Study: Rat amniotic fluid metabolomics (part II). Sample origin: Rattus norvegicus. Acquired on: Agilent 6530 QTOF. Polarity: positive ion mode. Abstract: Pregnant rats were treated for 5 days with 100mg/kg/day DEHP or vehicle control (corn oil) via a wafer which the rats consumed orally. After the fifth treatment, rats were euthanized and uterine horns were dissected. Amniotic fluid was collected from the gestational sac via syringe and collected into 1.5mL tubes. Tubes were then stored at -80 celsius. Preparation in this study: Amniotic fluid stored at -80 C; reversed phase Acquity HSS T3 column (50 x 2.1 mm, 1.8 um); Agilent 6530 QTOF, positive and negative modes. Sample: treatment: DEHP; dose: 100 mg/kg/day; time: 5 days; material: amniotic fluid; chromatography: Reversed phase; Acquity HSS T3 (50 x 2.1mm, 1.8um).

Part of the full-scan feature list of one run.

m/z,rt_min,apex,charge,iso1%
321.243,22.83,4.8e3,-,-
601.448,22.83,4.5e3,-,-
851.634,22.83,4.5e3,1,63
591.393,22.83,4.2e3,-,-
503.370,22.83,4.1e3,-,-
416.222,22.83,3.9e3,-,-
313.167,22.83,3.7e3,-,-
406.180,22.83,3.5e3,-,-
148.101,22.83,3.4e3,-,-
411.250,22.83,3.4e3,-,-
401.242,22.83,3.2e3,-,-
807.671,22.83,2.7e3,1,63
519.369,22.83,2.6e3,-,-
703.533,22.83,2.4e3,-,-
869.612,22.83,2.1e3,-,-
616.416,22.83,2.1e3,-,-
338.338,22.83,1.8e3,-,-
189.128,22.83,9.3e3,2,29
355.208,22.83,8.8e3,-,-
327.221,22.83,8.5e3,1,24
351.244,22.83,8.1e3,-,-
357.168,22.83,5.5e3,-,-
626.450,22.83,5.0e3,-,-
299.188,22.83,4.5e3,-,-
416.227,22.83,3.4e3,-,-
425.154,22.83,3.1e3,-,-
757.542,22.83,3.0e3,-,-
364.187,22.83,2.8e3,-,-
561.410,22.83,2.8e3,-,-
320.246,22.83,2.6e3,-,-
927.734,22.83,2.5e3,-,-
468.344,22.83,2.4e3,-,-
732.480,22.83,2.3e3,-,-
346.221,22.83,2.3e3,-,-
863.599,22.83,2.2e3,-,-
678.473,22.83,2.2e3,-,-
371.234,22.83,2.1e3,-,-
276.222,22.83,2.0e3,-,-
343.267,22.83,2.0e3,-,-
602.443,22.83,1.9e3,-,-
515.377,22.83,1.9e3,-,-
592.406,22.83,1.9e3,-,-
185.108,22.84,8.9e3,2,21
387.184,22.84,7.4e3,-,-
523.363,22.84,5.2e3,1,53
578.481,22.84,5.0e3,-,-
919.636,22.84,4.6e3,1,65
529.343,22.84,4.0e3,-,-
315.707,22.84,3.6e3,-,-
392.159,22.84,3.5e3,-,-
647.438,22.84,3.4e3,-,-
368.248,22.84,2.1e3,-,-
507.346,22.84,2.0e3,-,-
493.354,22.84,1.9e3,-,-
417.223,22.84,1.8e3,-,-
455.322,22.85,3.9e3,1,38
530.351,22.85,2.6e3,-,-
357.287,22.85,2.4e3,-,-
356.289,22.86,7.1e3,-,-
340.286,22.86,2.8e3,-,-
617.453,22.86,2.6e3,-,-
323.246,22.86,2.4e3,-,-
481.357,22.86,1.8e3,-,-
197.592,22.87,3.5e3,-,-
214.988,22.87,2.2e3,-,-
928.742,22.87,2.0e3,1,93
345.211,22.88,1.0e4,-,-
297.277,22.88,3.7e3,-,-
173.109,22.88,3.4e3,-,-
97.970,22.88,2.5e3,-,-
193.626,22.88,2.8e3,-,-
388.341,22.88,2.2e3,-,-
723.597,22.88,2.1e3,-,-
128.981,22.88,1.9e3,-,-
539.391,22.89,4.8e3,1,40
360.322,22.89,4.4e3,-,-
423.302,22.89,3.9e3,-,-
657.454,22.89,2.8e3,1,48
577.450,22.90,6.4e3,-,-
161.109,22.90,5.0e3,-,-
735.523,22.90,3.5e3,-,-
613.430,22.90,2.9e3,-,-
529.401,22.90,2.6e3,-,-
701.481,22.90,2.6e3,-,-
779.546,22.90,2.3e3,-,-
569.398,22.90,2.0e3,-,-
431.307,22.90,1.9e3,-,-
445.296,22.90,1.9e3,-,-
364.213,22.91,1.0e4,-,-
378.208,22.91,6.9e3,-,-
647.471,22.91,6.7e3,-,-
127.957,22.91,6.5e3,-,-
57.070,22.91,6.2e3,-,-
648.482,22.91,6.2e3,-,-
630.511,22.91,4.8e3,-,-
368.215,22.91,4.5e3,-,-
451.159,22.91,4.3e3,1,30
71.086,22.91,4.2e3,-,-
394.265,22.91,4.1e3,-,-
283.266,22.91,4.1e3,-,-
